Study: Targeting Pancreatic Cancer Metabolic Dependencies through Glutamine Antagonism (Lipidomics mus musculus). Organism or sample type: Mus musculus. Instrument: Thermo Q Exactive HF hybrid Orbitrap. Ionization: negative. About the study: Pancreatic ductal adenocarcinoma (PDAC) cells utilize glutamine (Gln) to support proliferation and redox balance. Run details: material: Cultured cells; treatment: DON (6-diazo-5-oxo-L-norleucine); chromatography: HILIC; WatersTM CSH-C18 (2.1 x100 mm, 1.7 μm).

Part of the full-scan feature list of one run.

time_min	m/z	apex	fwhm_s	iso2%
5.76	453.3356	8.6e3	6	-
5.82	717.4725	3.0e4	8	11
5.82	867.5198	2.4e4	7	14
5.93	746.1699	7.0e3	7	-
5.95	507.2724	1.8e4	7	-
5.95	767.4884	1.3e4	7	-
5.98	459.3274	1.0e4	5	-
6.00	817.5044	4.1e4	8	15
6.04	793.5042	1.3e4	7	-
6.15	414.3593	6.9e3	7	-
6.17	459.3274	1.7e4	6	-
6.24	743.4884	2.5e4	9	14
6.26	539.8599	6.5e3	5	-
6.32	433.2549	6.6e4	7	3
6.32	447.2707	6.0e4	8	-
6.32	589.5184	4.1e4	7	-
6.32	423.2263	2.3e4	7	27
6.32	671.5220	2.2e4	7	-
6.32	501.2427	2.1e4	9	-
6.32	403.2137	1.7e4	7	-
6.32	379.2525	1.6e4	7	60
6.32	583.2460	1.6e4	9	-
6.32	523.2568	1.4e4	7	-
6.32	805.5041	1.4e4	7	-
6.32	507.1987	1.2e4	8	-
6.32	739.5097	1.0e4	4	-
6.32	425.1960	1.0e4	8	-
6.32	532.2482	9.6e3	8	-
6.32	427.2380	9.4e3	7	-
6.32	679.2649	8.9e3	7	-
6.32	753.5257	8.7e3	7	-
6.32	426.2006	8.1e3	7	-
6.32	508.2033	7.5e3	8	-
6.32	647.4773	7.4e3	5	-
6.32	573.2173	6.6e3	9	-
6.32	561.4870	6.4e3	11	-
6.32	383.1897	6.1e3	5	-
6.35	515.2580	4.1e4	8	-
6.35	615.5398	3.5e4	7	-
6.35	468.3152	2.9e4	7	-
